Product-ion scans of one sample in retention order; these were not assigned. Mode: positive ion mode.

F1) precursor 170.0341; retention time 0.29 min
> 30 %: 170.034 | 5–30 %: 152.024,151.047 | ≤ 5 %: 149.044,146.029,128.021,124.939,91.053,90.052

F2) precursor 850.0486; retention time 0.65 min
> 30 %: 850.049,809.018,807.996 | 5–30 %: 806.569,773.359,767.096,752.188,736.908,676.990,667.952,654.730,648.040,647.033,605.051,563.972,492.459,489.953,463.438,406.124,319.937,284.094,267.022,261.008,246.922,245.943,228.908,227.919,175.990

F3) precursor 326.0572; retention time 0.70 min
> 30 %: 326.057 | 5–30 %: 322.094,307.941,306.982,299.104,285.275,275.894,248.008,246.979,240.023,239.031,232.998,229.038,227.116,223.023,222.951,211.946,210.033,207.047,197.944,190.932,183.003,174.974,165.131,155.081,142.033,136.046,97.027

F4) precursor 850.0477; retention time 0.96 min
> 30 %: 850.046,808.004 | 5–30 %: 809.011,807.838,783.082,761.046,728.815,705.583,690.452,675.972,613.061,585.823,563.929,547.853,499.986,493.498,483.029,463.398,443.861,336.931,319.935,306.047,291.069,269.085,254.958,236.932,159.029,152.058

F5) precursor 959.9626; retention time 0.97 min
> 30 %: 959.961,957.998 | 5–30 %: 922.000,829.535,827.004,825.827,767.819,758.256,745.750,713.969,705.923,699.357,670.853,638.394,634.920,605.861,574.886,563.950,551.816,501.741,401.480,377.918,291.069,291.045,282.206,220.105,174.043,159.018

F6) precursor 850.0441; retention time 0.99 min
> 30 %: 850.050,808.003,675.992 | 5–30 %: 809.004,807.892,790.028,694.007,683.948,661.733,656.053,635.812,586.543,563.965,553.834,462.948,451.948,409.958,399.880,365.971,317.945,297.106,291.033,252.004,250.909,246.909,245.932,228.919,175.986

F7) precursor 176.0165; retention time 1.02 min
> 30 %: 160.075 | 5–30 %: 176.013,170.962,167.016,166.982,161.080,159.012,158.004,153.086,149.015,148.973,146.010,134.962,133.066,131.000,130.962,125.007,116.004,115.054,88.952,84.966

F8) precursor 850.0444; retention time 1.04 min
> 30 %: 850.047,808.000 | 5–30 %: 809.008,808.908,807.920,799.679,719.992,699.072,694.147,676.980,676.622,675.991,646.737,586.562,481.965,471.935,456.157,449.045,407.961,384.396,320.926,313.055,297.952,291.946,291.066,217.980,212.917,152.058

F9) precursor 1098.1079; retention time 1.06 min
> 30 %: 177.103,160.075 | 5–30 %: 1011.921,916.452,313.053,291.071,178.105,161.082,80.057 | ≤ 5 %: 967.076,807.513,805.100,749.879,644.811,550.469,544.152,137.047,118.128

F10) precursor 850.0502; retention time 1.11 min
> 30 %: 850.043,807.997 | 5–30 %: 826.985,808.992,807.937,794.507,788.046,724.872,723.852,676.966,676.198,675.949,671.413,645.336,617.942,583.983,563.970,543.962,520.995,474.497,454.760,427.058,368.993,347.999,319.927,308.966,292.069,137.048

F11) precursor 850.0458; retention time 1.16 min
> 30 %: 850.041,808.000 | 5–30 %: 815.282,808.979,806.232,773.730,750.221,727.757,698.759,695.978,688.376,676.641,675.979,660.699,620.955,589.108,541.151,541.045,509.978,456.774,421.945,359.983,359.955,329.881,299.926,287.947,221.951,162.961

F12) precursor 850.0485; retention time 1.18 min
> 30 %: 850.048,807.998 | 5–30 %: 833.997,810.026,808.993,808.068,807.840,802.178,738.987,734.948,701.834,698.322,675.975,665.051,559.721,545.200,544.193,543.930,528.042,523.954,520.739,512.134,402.800,366.989,341.071,294.056,238.995,232.918

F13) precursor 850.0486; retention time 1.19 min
> 30 %: 850.052,809.008,807.998 | 5–30 %: 846.962,824.005,809.301,807.824,774.774,726.557,714.268,683.688,563.947,544.765,543.968,515.342,508.453,500.906,483.956,471.963,362.056,359.947,291.064,285.037,225.981,223.930 | ≤ 5 %: 807.913,675.979,543.921

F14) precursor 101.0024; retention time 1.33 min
> 30 %: 101.004 | 5–30 %: 101.075,100.074 | ≤ 5 %: 100.039

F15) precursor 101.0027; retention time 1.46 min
> 30 %: 101.003 | 5–30 %: 86.003

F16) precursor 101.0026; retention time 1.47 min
> 30 %: 101.002 | 5–30 %: 101.076,100.077 | ≤ 5 %: 99.533

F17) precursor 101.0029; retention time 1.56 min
> 30 %: 101.003,88.023 | 5–30 %: 95.006,79.018

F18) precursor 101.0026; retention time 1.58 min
> 30 %: 101.003,88.023 | 5–30 %: 88.085,79.016

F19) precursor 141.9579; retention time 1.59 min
> 30 %: 131.970,101.002 | 5–30 %: 133.972,130.042,130.028,127.010,113.961,109.020

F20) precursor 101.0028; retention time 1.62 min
> 30 %: 101.002,88.023 | 5–30 %: 97.029,94.998,79.018

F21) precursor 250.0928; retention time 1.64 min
> 30 %: 250.095,136.060 | 5–30 %: 247.071,235.133,232.108,225.958,213.013,210.003,199.102,198.989,191.097,186.934,180.977,175.059,167.027,165.039,162.976,159.081,149.103,144.045,137.063,97.064 | ≤ 5 %: 234.046,188.967

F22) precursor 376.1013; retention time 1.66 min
> 30 %: 376.096,136.060 | 5–30 %: 364.171,357.106,347.873,339.263,332.967,308.897,305.800,291.137,263.079,259.234,258.990,231.078,223.987,214.076,199.106,190.960,183.027,181.979,173.988,165.054,161.095,139.973,137.067,136.018,132.931,114.068

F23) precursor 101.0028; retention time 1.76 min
> 30 %: 101.002,88.024,79.021 | 5–30 %: 97.025,95.010

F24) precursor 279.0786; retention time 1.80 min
> 30 %: 279.083,190.032,148.073,132.011 | 5–30 %: 265.947,262.065,242.092,236.990,226.164,221.115,220.053,214.916,203.987,195.047,192.043,191.033,187.132,185.922,172.025,160.071,157.049,149.077,146.059,138.065,137.077,134.057,116.072,88.003

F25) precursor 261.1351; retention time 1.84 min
> 30 %: 261.134 | 5–30 %: 251.024,242.122,237.955,237.003,236.943,221.943,220.960,218.924,215.148,213.982,213.006,200.070,198.111,196.955,190.959,167.003,161.098,141.037,132.098,130.045,91.050,89.041 | ≤ 5 %: 244.844,243.134,166.044

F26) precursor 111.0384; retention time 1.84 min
> 30 %: 99.015,97.028,87.004 | 5–30 %: 111.036,106.014,101.033,98.014,97.968,97.009,96.008,88.006,79.024

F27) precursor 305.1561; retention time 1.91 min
> 30 %: 305.156 | 5–30 %: 303.197,302.021,289.055,283.006,271.028,269.125,263.111,263.036,261.028,259.064,257.987,227.018,216.118,216.024,214.948,195.080,190.028,187.113,187.057,177.053,175.119,171.013,161.097,152.079,130.040,84.080 | ≤ 5 %: 194.125

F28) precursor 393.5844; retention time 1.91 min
> 30 %: 348.067,136.062 | 5–30 %: 392.007,385.204,378.160,376.130,371.863,363.172,359.141,355.182,349.069,335.180,334.134,334.102,322.838,280.162,278.154,271.029,263.133,240.056,198.114,183.118,178.080,167.034,166.065,150.006,104.057,97.031

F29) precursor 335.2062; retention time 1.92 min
> 30 %: 250.152,143.117 | 5–30 %: 333.694,333.150,320.652,315.149,294.682,283.061,272.003,270.184,260.134,228.057,214.095,212.994,212.141,202.090,201.124,199.076,177.018,173.126,171.113,165.022,157.109,151.122,149.079,146.857,146.063,86.097

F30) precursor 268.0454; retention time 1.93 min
> 30 %: 268.044,171.105 | 5–30 %: 251.955,248.973,245.035,239.958,230.044,223.027,222.122,209.013,177.904,174.035,163.109,156.081,152.056,146.060,137.084,132.972 | ≤ 5 %: 254.022,253.027,245.101,243.847,241.951,199.003,180.073,173.985,139.007,86.098

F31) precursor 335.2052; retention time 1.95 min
> 30 %: 250.154,191.034,189.033,174.085,173.127,148.074,143.117,87.034,86.091 | 5–30 %: 291.049,250.119,213.156,205.103,190.028,187.981,180.971,178.095,175.082,172.023,161.075,141.066,131.047,130.094,120.095,117.071,115.095,104.059,102.019

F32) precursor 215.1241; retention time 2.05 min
> 30 %: 215.122 | 5–30 %: 204.055,201.007,199.996,187.052,186.986,164.997,164.065,156.064,154.982,131.927,95.085

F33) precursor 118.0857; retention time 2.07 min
> 30 %: 118.084 | 5–30 %: 116.002,95.016,94.989

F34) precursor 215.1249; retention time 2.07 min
> 30 %: 215.126 | 5–30 %: 193.041,193.001,190.967,188.011,185.054,176.036,162.093,151.981,150.984,134.005

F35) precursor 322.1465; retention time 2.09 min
> 30 %: 161.093,160.041 | 5–30 %: 320.283,314.153,298.079,283.076,281.040,271.170,264.029,243.132,225.119,213.067,206.080,201.060,184.945,163.108,159.995,151.061,149.014,136.974,133.046,132.070,126.049,125.071,114.054,114.001,108.044,80.050

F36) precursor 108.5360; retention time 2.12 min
> 30 %: 105.002,100.017,96.007,95.005,87.007

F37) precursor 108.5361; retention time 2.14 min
> 30 %: 96.008,95.013,86.001,77.999,76.997

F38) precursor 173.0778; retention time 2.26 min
> 30 %: 173.079 | 5–30 %: 156.098,155.023,150.013,139.924,132.955,131.997,115.076,88.037

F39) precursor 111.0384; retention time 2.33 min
> 30 %: 99.012,96.009,87.003 | 5–30 %: 108.951,100.029,98.998,95.994,88.002

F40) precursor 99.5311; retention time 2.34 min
> 30 %: 96.008,88.021,87.005 | 5–30 %: 97.012,95.011,90.953,80.993

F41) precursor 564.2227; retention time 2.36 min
> 30 %: 564.221 | 5–30 %: 562.039,560.265,545.962,545.477,533.861,511.528,493.532,489.188,438.203,435.176,395.469,387.247,358.176,357.154,347.152,332.158,282.114,265.105,254.125,243.118,239.124,205.063,200.148,175.981,138.129,116.018,105.118

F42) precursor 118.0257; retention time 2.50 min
> 30 %: 116.004

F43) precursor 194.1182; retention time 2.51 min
> 30 %: 194.119 | 5–30 %: 170.972,170.065,167.933,164.065,151.111,149.022,147.986,140.001,135.043,133.089,132.949,97.994 | ≤ 5 %: 107.960

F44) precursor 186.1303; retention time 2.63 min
> 30 %: 186.129,181.125,163.114,145.107 | 5–30 %: 182.125,181.942,180.012,177.984,175.028,166.997,165.002,164.125,163.940,161.972,160.948,158.026,146.102,141.959,140.992,117.969,107.048,95.017,77.007

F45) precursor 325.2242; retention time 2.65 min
> 30 %: 325.227,91.053 | 5–30 %: 323.184,323.065,314.200,306.106,290.095,283.053,266.960,264.948,248.918,234.170,233.156,232.974,226.250,223.880,220.083,219.974,202.040,186.923,184.980,174.051,160.994,155.934,121.069,119.012,86.097,84.957

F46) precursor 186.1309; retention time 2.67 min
> 30 %: 186.132,181.124,163.115 | 5–30 %: 182.128,181.954,179.008,177.021,171.905,168.986,168.922,166.981,164.112,156.065,151.025,149.017,145.100,128.027,125.000,117.981,116.980,115.071,98.975,97.989,90.041,75.029 | ≤ 5 %: 146.106

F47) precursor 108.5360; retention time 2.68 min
> 30 %: 96.010,87.007,86.007 | 5–30 %: 90.904

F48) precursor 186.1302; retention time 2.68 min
> 30 %: 186.131,181.125,163.115 | 5–30 %: 182.110,181.940,174.056,169.130,164.115,164.023,161.967,159.012,154.051,153.051,145.984,145.098,140.957,135.109,128.988,128.099,127.091,117.977,116.986,115.053,79.018

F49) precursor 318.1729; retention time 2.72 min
> 30 %: 318.174 | 5–30 %: 298.224,295.059,294.881,294.082,289.038,275.028,274.721,272.162,258.964,257.036,256.971,241.133,240.987,240.147,223.002,201.948,197.090,187.145,182.154,179.093,168.140,162.972,152.141,150.951,137.096,137.047,83.084

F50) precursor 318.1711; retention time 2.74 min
> 30 %: 318.174,240.142,180.981 | 5–30 %: 287.134,286.140,283.190,277.083,272.185,270.202,258.147,257.870,246.068,241.162,226.149,226.074,217.098,215.080,199.018,182.151,154.940,153.073,149.060,132.013,123.116,114.032,107.068,95.084,87.022

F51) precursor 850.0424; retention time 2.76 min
> 30 %: 850.047,807.993,439.232 | 5–30 %: 847.277,847.115,839.713,809.985,809.071,808.998,791.398,755.031,739.562,687.266,675.973,652.766,603.880,563.981,503.313,478.981,378.007,360.195,302.177,302.111,277.152,267.099,177.039,163.058,136.075

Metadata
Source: Mus musculus
Instrument: maXis
Health: autism spectrum disorder model
Study: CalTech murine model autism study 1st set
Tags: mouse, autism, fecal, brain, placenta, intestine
